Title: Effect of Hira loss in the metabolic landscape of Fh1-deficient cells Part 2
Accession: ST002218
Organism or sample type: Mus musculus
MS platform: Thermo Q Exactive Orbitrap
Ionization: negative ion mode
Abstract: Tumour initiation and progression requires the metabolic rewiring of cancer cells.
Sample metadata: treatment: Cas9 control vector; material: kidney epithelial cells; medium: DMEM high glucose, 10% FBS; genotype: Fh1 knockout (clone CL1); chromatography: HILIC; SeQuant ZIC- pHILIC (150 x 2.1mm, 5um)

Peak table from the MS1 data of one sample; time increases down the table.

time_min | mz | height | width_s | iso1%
0.36 | 138.020 | 7.9e5 | 19 | -
0.40 | 84.009 | 4.3e5 | 23 | -
0.48 | 73.030 | 6.1e5 | 37 | -
0.53 | 96.970 | 5.1e5 | 4 | -
0.61 | 103.999 | 3.9e5 | 9 | -
0.65 | 94.981 | 8.6e5 | 5 | -
0.65 | 96.970 | 6.0e5 | 33 | -
0.70 | 138.020 | 8.3e5 | 27 | -
0.72 | 84.009 | 4.2e5 | 18 | -
0.74 | 219.186 | 1.3e5 | 114 | -
0.84 | 103.999 | 4.0e5 | 14 | -
0.84 | 87.009 | 3.7e5 | 8 | -
0.87 | 85.030 | 5.7e5 | 17 | -
0.91 | 138.020 | 8.2e5 | 13 | -
0.91 | 102.064 | 4.4e5 | 8 | -
0.91 | 118.051 | 2.1e5 | 19 | -
0.93 | 106.041 | 8.5e4 | 9 | -
0.95 | 73.030 | 5.9e5 | 14 | -
1.02 | 103.999 | 4.5e5 | 17 | -
1.04 | 138.020 | 7.9e5 | 6 | -
1.14 | 841.504 | 1.8e5 | 9 | 50
1.14 | 845.533 | 1.2e5 | 7 | -
1.16 | 788.549 | 8.8e5 | 10 | 44
1.16 | 465.305 | 7.7e5 | 9 | 29
1.16 | 857.520 | 7.4e5 | 11 | 54
1.16 | 786.531 | 7.4e5 | 11 | 53
1.16 | 819.519 | 7.2e5 | 9 | 46
1.16 | 859.535 | 6.6e5 | 9 | 46
1.16 | 865.505 | 6.3e5 | 9 | 51
1.16 | 861.551 | 5.8e5 | 9 | 52
1.16 | 745.504 | 5.0e5 | 10 | -
1.16 | 810.531 | 4.9e5 | 11 | 60
1.16 | 773.535 | 4.9e5 | 10 | -
1.16 | 833.521 | 4.1e5 | 13 | -
1.16 | 758.499 | 4.1e5 | 10 | 41
1.16 | 834.527 | 3.6e5 | 10 | 78
1.16 | 791.489 | 3.4e5 | 9 | -
1.16 | 817.504 | 3.2e5 | 9 | 41
1.16 | 821.533 | 3.0e5 | 7 | 49
1.16 | 771.520 | 2.7e5 | 10 | -
1.16 | 808.514 | 2.6e5 | 9 | 44
1.16 | 812.545 | 2.6e5 | 10 | 44
1.16 | 793.503 | 2.4e5 | 9 | 54
1.16 | 795.520 | 2.3e5 | 9 | 53
1.16 | 881.520 | 2.3e5 | 11 | 53
1.16 | 806.499 | 1.9e5 | 9 | 72
1.16 | 843.514 | 1.9e5 | 6 | -
1.16 | 769.503 | 1.8e5 | 10 | 64
1.16 | 743.488 | 1.8e5 | 9 | 63
1.16 | 855.504 | 1.8e5 | 9 | 51
1.16 | 797.534 | 1.7e5 | 7 | -
1.16 | 719.489 | 1.5e5 | 10 | -
1.16 | 782.500 | 1.5e5 | 12 | -
1.16 | 831.505 | 1.4e5 | 13 | 74
1.16 | 717.473 | 1.2e5 | 6 | -
1.16 | 873.552 | 1.2e5 | 6 | -
1.16 | 767.489 | 9.8e4 | 7 | -
1.16 | 799.550 | 9.3e4 | 6 | -
1.16 | 666.061 | 8.6e4 | 5 | -
1.16 | 838.562 | 8.5e4 | 10 | -
1.19 | 535.284 | 9.1e5 | 9 | 35
1.19 | 774.540 | 4.2e5 | 12 | 42
1.19 | 489.278 | 4.1e5 | 10 | 28
1.19 | 732.482 | 3.3e5 | 10 | 45
1.19 | 784.515 | 2.4e5 | 7 | 31
1.19 | 441.204 | 1.7e5 | 10 | -
1.19 | 871.535 | 1.2e5 | 5 | -
1.21 | 738.510 | 6.0e5 | 14 | 50
1.21 | 720.499 | 5.7e5 | 14 | 43
1.21 | 772.529 | 4.2e5 | 12 | -
1.21 | 313.079 | 2.6e5 | 13 | -
1.21 | 742.541 | 2.5e5 | 20 | 50
1.21 | 880.607 | 1.5e5 | 11 | -
1.21 | 718.480 | 1.3e5 | 7 | -
1.21 | 814.562 | 1.2e5 | 12 | -
1.21 | 409.312 | 1.2e5 | 11 | -
1.21 | 696.498 | 1.2e5 | 10 | -
1.21 | 587.385 | 1.1e5 | 6 | -
1.21 | 691.399 | 1.0e5 | 6 | -
1.21 | 365.343 | 1.0e5 | 5 | -
1.21 | 856.571 | 8.8e4 | 6 | -
1.23 | 766.540 | 8.1e5 | 15 | 46
1.23 | 866.557 | 8.1e5 | 15 | 46
1.23 | 599.359 | 6.9e5 | 14 | 43
1.23 | 828.578 | 6.1e5 | 16 | 51
1.23 | 750.545 | 5.7e5 | 18 | 45
1.23 | 840.541 | 5.4e5 | 15 | 56
1.23 | 852.577 | 5.2e5 | 15 | 50
1.23 | 804.541 | 5.1e5 | 15 | 47
1.23 | 894.589 | 4.8e5 | 14 | 51
1.23 | 826.562 | 4.6e5 | 16 | 55
1.23 | 273.127 | 4.5e5 | 13 | 35
1.23 | 714.509 | 3.8e5 | 16 | 38
1.23 | 892.573 | 3.8e5 | 15 | 60
1.23 | 830.593 | 3.7e5 | 19 | 55
1.23 | 896.603 | 2.5e5 | 15 | 57
1.23 | 864.540 | 2.4e5 | 14 | 41
1.23 | 834.586 | 2.3e5 | 15 | 43
1.23 | 878.593 | 2.1e5 | 11 | -
1.23 | 645.451 | 1.8e5 | 14 | -
1.23 | 671.418 | 1.7e5 | 11 | -
1.23 | 700.530 | 1.6e5 | 18 | -
1.23 | 716.524 | 1.6e5 | 14 | 48
1.23 | 800.546 | 1.6e5 | 16 | -
1.23 | 698.514 | 1.5e5 | 18 | -
1.23 | 643.435 | 1.3e5 | 10 | -
1.23 | 860.603 | 1.1e5 | 11 | -
1.23 | 686.478 | 1.1e5 | 18 | -
1.23 | 669.403 | 1.1e5 | 9 | -
1.23 | 805.489 | 8.8e4 | 6 | -
1.23 | 672.499 | 8.7e4 | 10 | -
1.23 | 718.419 | 8.5e4 | 9 | -
1.23 | 798.535 | 8.2e4 | 7 | -
1.23 | 90.955 | 8.1e4 | 8 | -
1.25 | 778.562 | 8.4e5 | 16 | -
1.25 | 870.589 | 7.7e5 | 18 | 52
1.25 | 854.593 | 5.8e5 | 16 | 51
1.25 | 724.530 | 5.5e5 | 18 | 46
1.25 | 832.572 | 5.4e5 | 16 | 46
1.25 | 806.593 | 4.7e5 | 16 | 59
1.25 | 339.200 | 4.5e5 | 14 | 28
1.25 | 311.100 | 3.9e5 | 13 | -
1.25 | 762.509 | 3.8e5 | 16 | 53
1.25 | 433.141 | 3.2e5 | 14 | 32
1.25 | 653.407 | 3.0e5 | 10 | 55
1.25 | 814.525 | 2.9e5 | 14 | 42
1.25 | 309.280 | 1.8e5 | 16 | -
1.25 | 342.247 | 1.6e5 | 10 | -
1.25 | 824.546 | 1.5e5 | 10 | -
1.25 | 577.358 | 1.3e5 | 9 | -
1.25 | 780.570 | 1.3e5 | 15 | -
1.25 | 534.490 | 1.1e5 | 6 | -
1.25 | 353.201 | 1.1e5 | 8 | -
1.25 | 356.264 | 9.3e4 | 10 | -
1.25 | 421.227 | 9.3e4 | 9 | -
1.25 | 728.525 | 8.9e4 | 8 | -
1.27 | 804.578 | 6.7e5 | 20 | 49
1.27 | 806.556 | 6.0e5 | 18 | 48
1.27 | 776.546 | 5.4e5 | 18 | 49
1.27 | 723.518 | 5.1e5 | 20 | -
1.27 | 872.604 | 4.5e5 | 18 | 48
1.27 | 802.562 | 4.0e5 | 19 | 57
1.27 | 736.493 | 2.9e5 | 16 | 49
1.27 | 671.467 | 2.2e5 | 16 | 41
1.27 | 874.619 | 2.2e5 | 16 | 48
1.27 | 740.525 | 2.1e5 | 16 | 44
1.27 | 279.233 | 2.1e5 | 14 | -
1.27 | 850.562 | 1.9e5 | 16 | 49
1.27 | 417.359 | 1.5e5 | 15 | -
1.27 | 838.525 | 1.5e5 | 19 | -
1.27 | 449.136 | 1.5e5 | 16 | -
1.27 | 355.286 | 1.2e5 | 14 | -
1.27 | 465.289 | 9.8e4 | 13 | -
1.27 | 358.243 | 9.5e4 | 10 | -
1.27 | 314.216 | 8.9e4 | 8 | -
1.27 | 240.059 | 8.1e4 | 8 | -
1.29 | 341.307 | 6.4e5 | 18 | 19
1.29 | 404.151 | 6.0e5 | 14 | -
1.29 | 303.233 | 3.8e5 | 14 | 21
1.29 | 326.234 | 3.7e5 | 16 | -
1.29 | 327.233 | 3.4e5 | 13 | -
1.29 | 342.229 | 2.9e5 | 11 | -
1.29 | 279.163 | 2.3e5 | 14 | -
1.29 | 329.249 | 2.1e5 | 13 | -
1.29 | 271.228 | 2.0e5 | 11 | -
1.29 | 858.586 | 1.1e5 | 10 | -
1.29 | 251.148 | 1.0e5 | 13 | -
1.29 | 307.265 | 9.7e4 | 11 | -
1.29 | 879.598 | 9.6e4 | 10 | -
1.29 | 313.105 | 8.7e4 | 8 | -
1.31 | 253.218 | 7.5e5 | 11 | 17
1.31 | 269.249 | 4.6e5 | 14 | 25
1.31 | 779.565 | 4.1e5 | 19 | -
1.31 | 778.525 | 3.8e5 | 14 | 44
1.31 | 354.248 | 3.7e5 | 15 | 33
1.31 | 305.249 | 2.9e5 | 11 | -
1.31 | 297.244 | 2.4e5 | 13 | -
1.31 | 239.129 | 2.4e5 | 15 | -
1.31 | 735.531 | 2.3e5 | 14 | 50
1.31 | 788.511 | 2.2e5 | 11 | 62
1.31 | 344.245 | 2.0e5 | 15 | -
1.31 | 830.556 | 1.6e5 | 19 | 52
1.31 | 856.608 | 1.5e5 | 21 | -
1.31 | 688.493 | 1.5e5 | 15 | -
1.31 | 313.239 | 1.3e5 | 14 | -
1.31 | 291.197 | 1.1e5 | 8 | -
1.31 | 322.185 | 9.2e4 | 5 | -
1.31 | 149.044 | 7.9e4 | 11 | -
1.33 | 241.218 | 5.2e5 | 11 | 23
1.33 | 269.132 | 4.6e5 | 9 | -
1.33 | 238.072 | 2.5e5 | 9 | -
1.33 | 209.086 | 2.1e5 | 6 | -
1.33 | 247.170 | 2.0e5 | 10 | -
1.33 | 343.322 | 1.9e5 | 16 | -
1.33 | 270.135 | 1.8e5 | 9 | -
1.33 | 257.176 | 1.7e5 | 10 | -
1.33 | 269.212 | 1.6e5 | 11 | -
1.33 | 358.224 | 1.3e5 | 10 | -
1.33 | 195.139 | 1.2e5 | 11 | -
1.33 | 285.207 | 8.5e4 | 6 | -
1.33 | 385.297 | 8.0e4 | 13 | -
1.35 | 258.153 | 6.2e5 | 9 | -
1.35 | 239.060 | 6.2e5 | 20 | -
1.35 | 389.328 | 4.8e5 | 16 | 25
1.35 | 236.106 | 4.7e5 | 8 | -
1.35 | 221.155 | 4.5e5 | 13 | -
1.35 | 764.566 | 4.0e5 | 19 | 41
1.35 | 761.548 | 3.3e5 | 19 | 41
1.35 | 329.235 | 2.9e5 | 14 | -
1.35 | 349.145 | 2.6e5 | 9 | -
1.35 | 291.161 | 2.4e5 | 9 | -
1.35 | 299.260 | 2.2e5 | 13 | -
1.35 | 357.150 | 2.2e5 | 10 | -
1.35 | 689.428 | 2.1e5 | 8 | -
1.35 | 415.344 | 2.1e5 | 18 | -
1.35 | 231.176 | 2.0e5 | 6 | -
1.35 | 242.122 | 1.8e5 | 9 | -
1.35 | 405.154 | 1.7e5 | 14 | -
1.35 | 275.166 | 1.7e5 | 9 | -
1.35 | 235.134 | 1.6e5 | 13 | -
1.35 | 307.156 | 1.6e5 | 6 | -
1.35 | 315.254 | 1.3e5 | 9 | -
1.35 | 282.154 | 1.2e5 | 6 | -
1.35 | 372.161 | 9.4e4 | 20 | -
1.35 | 194.082 | 7.5e4 | 8 | -
1.37 | 599.321 | 8.3e5 | 15 | 36
1.37 | 365.140 | 7.1e5 | 10 | 21
1.37 | 343.171 | 6.5e5 | 16 | 26
1.37 | 621.306 | 4.9e5 | 14 | 32
1.37 | 411.240 | 4.9e5 | 14 | 21
1.37 | 241.145 | 3.5e5 | 19 | -
1.37 | 230.122 | 2.6e5 | 8 | -
1.37 | 640.390 | 2.2e5 | 9 | 36
1.37 | 296.132 | 2.1e5 | 8 | -
1.37 | 223.028 | 2.0e5 | 20 | -
1.37 | 98.813 | 1.6e5 | 13 | -
1.37 | 255.124 | 1.4e5 | 10 | -
1.37 | 467.278 | 1.4e5 | 16 | -
1.37 | 123.902 | 1.4e5 | 29 | -
1.37 | 381.230 | 1.3e5 | 15 | -
1.37 | 295.134 | 1.3e5 | 5 | -
1.37 | 267.233 | 1.2e5 | 13 | -
1.37 | 379.156 | 1.2e5 | 9 | -
1.37 | 712.494 | 1.2e5 | 16 | -
1.37 | 298.072 | 1.1e5 | 8 | -
1.37 | 402.135 | 9.6e4 | 15 | -
1.37 | 211.061 | 9.4e4 | 24 | -
1.37 | 630.342 | 9.4e4 | 9 | -
1.37 | 82.030 | 9.4e4 | 14 | -
1.39 | 353.049 | 8.3e5 | 9 | 24
1.39 | 597.306 | 6.6e5 | 14 | 35
1.39 | 135.067 | 3.9e5 | 13 | -
1.39 | 209.155 | 3.6e5 | 9 | -
1.39 | 619.290 | 3.2e5 | 11 | -
1.39 | 522.284 | 2.7e5 | 13 | -
1.39 | 409.224 | 2.6e5 | 13 | -
1.39 | 502.296 | 2.2e5 | 14 | -
1.39 | 322.166 | 1.7e5 | 14 | -
1.39 | 207.139 | 1.7e5 | 11 | -
1.39 | 261.134 | 1.7e5 | 9 | -
1.39 | 466.331 | 1.6e5 | 13 | -
1.39 | 427.234 | 1.6e5 | 13 | -
1.39 | 524.300 | 1.5e5 | 16 | -
1.39 | 235.073 | 1.5e5 | 6 | -
1.39 | 325.166 | 1.5e5 | 13 | -
1.39 | 569.274 | 1.5e5 | 10 | -
1.39 | 303.145 | 1.3e5 | 19 | -
1.39 | 286.138 | 1.3e5 | 9 | -
1.39 | 435.252 | 1.2e5 | 13 | -
1.39 | 494.253 | 1.2e5 | 9 | -
1.39 | 300.088 | 1.2e5 | 10 | -
1.39 | 200.174 | 1.1e5 | 13 | -
1.39 | 257.140 | 1.1e5 | 13 | -
1.39 | 224.057 | 1.0e5 | 6 | -
1.39 | 313.275 | 1.0e5 | 15 | -
1.39 | 359.166 | 9.7e4 | 13 | -
1.39 | 595.289 | 8.6e4 | 13 | -
1.39 | 628.326 | 8.5e4 | 9 | -
1.41 | 478.295 | 6.9e5 | 13 | 24
1.41 | 351.218 | 6.0e5 | 8 | 16
1.41 | 216.106 | 5.6e5 | 6 | -
1.41 | 464.315 | 4.9e5 | 15 | 32
1.41 | 498.263 | 3.4e5 | 13 | 31
1.41 | 462.300 | 3.3e5 | 14 | -
1.41 | 571.290 | 3.1e5 | 14 | 27
1.41 | 480.311 | 3.0e5 | 15 | 35
1.41 | 633.377 | 2.7e5 | 15 | -
1.41 | 211.134 | 2.3e5 | 14 | -
1.41 | 213.150 | 1.7e5 | 10 | -
1.41 | 409.237 | 1.6e5 | 11 | -
1.41 | 265.181 | 1.3e5 | 10 | -
1.41 | 229.145 | 1.2e5 | 10 | -
1.41 | 362.173 | 1.1e5 | 8 | -
1.41 | 225.150 | 1.0e5 | 9 | -
1.41 | 606.341 | 9.8e4 | 9 | -
1.41 | 447.216 | 8.4e4 | 9 | -
1.44 | 524.279 | 7.4e5 | 14 | 29
1.44 | 223.134 | 1.9e5 | 20 | -
1.44 | 373.143 | 1.8e5 | 13 | -
1.44 | 540.332 | 1.6e5 | 13 | -
1.44 | 474.235 | 1.2e5 | 10 | -
1.44 | 498.290 | 1.2e5 | 10 | -
1.44 | 580.326 | 1.2e5 | 10 | -
1.44 | 476.278 | 1.1e5 | 9 | -
1.46 | 436.284 | 9.2e5 | 13 | 26
1.46 | 73.030 | 6.1e5 | 38 | -
1.46 | 584.359 | 5.5e5 | 14 | 43
1.46 | 202.091 | 3.7e5 | 6 | -
1.46 | 450.263 | 2.4e5 | 13 | -
1.46 | 452.279 | 2.1e5 | 14 | -
1.46 | 604.327 | 1.6e5 | 13 | -
1.46 | 477.168 | 1.5e5 | 10 | -
1.46 | 369.193 | 1.3e5 | 6 | -
1.46 | 407.221 | 1.2e5 | 8 | -
1.46 | 149.009 | 1.0e5 | 5 | -
1.46 | 329.162 | 9.0e4 | 8 | -
1.48 | 554.311 | 5.6e5 | 13 | 32
1.48 | 353.234 | 3.2e5 | 9 | -
1.48 | 542.347 | 3.1e5 | 13 | 38
1.48 | 166.041 | 2.1e5 | 9 | -
1.48 | 526.295 | 1.9e5 | 16 | -
1.48 | 153.092 | 1.5e5 | 9 | -
1.48 | 375.159 | 1.3e5 | 6 | -
1.48 | 402.178 | 1.1e5 | 10 | -
1.48 | 355.177 | 1.1e5 | 6 | -
1.48 | 512.337 | 9.1e4 | 5 | -
1.48 | 201.023 | 8.9e4 | 6 | -
1.50 | 221.118 | 9.7e5 | 8 | -
1.50 | 438.300 | 5.6e5 | 13 | 25
1.50 | 243.171 | 3.3e5 | 8 | -
1.50 | 242.176 | 3.0e5 | 5 | -
1.50 | 211.098 | 2.1e5 | 8 | -
1.50 | 251.129 | 1.9e5 | 10 | -
1.50 | 303.138 | 1.9e5 | 5 | -
1.50 | 353.161 | 1.7e5 | 8 | -
1.50 | 167.038 | 1.6e5 | 8 | -
1.50 | 167.108 | 1.5e5 | 5 | -
1.50 | 475.170 | 1.4e5 | 15 | -
1.50 | 200.075 | 1.4e5 | 5 | -
1.50 | 528.294 | 1.3e5 | 6 | -
1.50 | 307.167 | 1.3e5 | 29 | -
1.50 | 227.990 | 1.3e5 | 8 | -
1.50 | 448.308 | 1.1e5 | 6 | -
1.50 | 277.156 | 9.2e4 | 5 | -
1.50 | 235.122 | 8.4e4 | 6 | -
1.52 | 238.109 | 5.4e5 | 18 | -
1.52 | 285.126 | 3.7e5 | 6 | -
1.52 | 381.204 | 2.5e5 | 28 | -
1.52 | 198.077 | 1.7e5 | 6 | -
1.52 | 185.118 | 1.6e5 | 10 | -
1.52 | 225.113 | 1.5e5 | 8 | -
1.52 | 262.145 | 1.2e5 | 34 | -
1.52 | 386.183 | 1.2e5 | 33 | -
1.52 | 240.144 | 1.2e5 | 15 | -
1.52 | 217.087 | 1.0e5 | 5 | -
1.52 | 260.129 | 9.8e4 | 8 | -
1.54 | 254.698 | 3.2e5 | 8 | -
1.54 | 378.242 | 3.1e5 | 5 | -
1.54 | 199.098 | 2.3e5 | 14 | -
1.54 | 173.118 | 1.8e5 | 11 | -
1.54 | 301.121 | 1.7e5 | 5 | -
1.54 | 243.124 | 1.6e5 | 5 | -
1.54 | 227.129 | 1.6e5 | 16 | -
1.54 | 182.010 | 1.5e5 | 10 | -
1.54 | 152.072 | 1.4e5 | 8 | -
1.54 | 191.129 | 1.2e5 | 18 | -
1.54 | 269.104 | 1.2e5 | 9 | -
1.54 | 201.113 | 1.1e5 | 13 | -
1.54 | 213.113 | 1.1e5 | 11 | -
1.54 | 159.103 | 1.1e5 | 6 | -
1.54 | 173.082 | 1.0e5 | 18 | -
1.54 | 257.103 | 9.9e4 | 8 | -
1.54 | 209.082 | 8.6e4 | 8 | -
1.56 | 96.970 | 7.4e5 | 31 | -
1.56 | 172.098 | 5.3e5 | 4 | -
1.56 | 171.066 | 5.1e5 | 10 | -
1.56 | 231.135 | 4.8e5 | 5 | -
1.56 | 206.082 | 3.2e5 | 4 | -
1.56 | 226.108 | 3.0e5 | 5 | -
1.56 | 201.077 | 3.0e5 | 18 | -
1.56 | 131.071 | 2.8e5 | 8 | -
1.56 | 175.063 | 2.7e5 | 4 | -
1.56 | 314.173 | 2.7e5 | 4 | -
1.56 | 227.093 | 2.6e5 | 9 | -
1.56 | 192.067 | 2.4e5 | 4 | -
1.56 | 289.093 | 2.4e5 | 4 | -
1.56 | 358.199 | 2.2e5 | 5 | -
1.56 | 421.216 | 2.2e5 | 8 | -
1.56 | 215.093 | 2.1e5 | 14 | -
1.56 | 274.112 | 2.0e5 | 4 | -
1.56 | 229.108 | 2.0e5 | 5 | -
1.56 | 111.009 | 1.9e5 | 9 | -
1.56 | 234.081 | 1.8e5 | 6 | -
1.56 | 241.119 | 1.8e5 | 4 | -
1.56 | 203.093 | 1.7e5 | 5 | -
1.56 | 162.040 | 1.7e5 | 4 | -
1.56 | 187.097 | 1.7e5 | 10 | -
1.56 | 199.061 | 1.6e5 | 8 | -
1.56 | 105.038 | 1.5e5 | 8 | -
1.56 | 223.109 | 1.5e5 | 13 | -
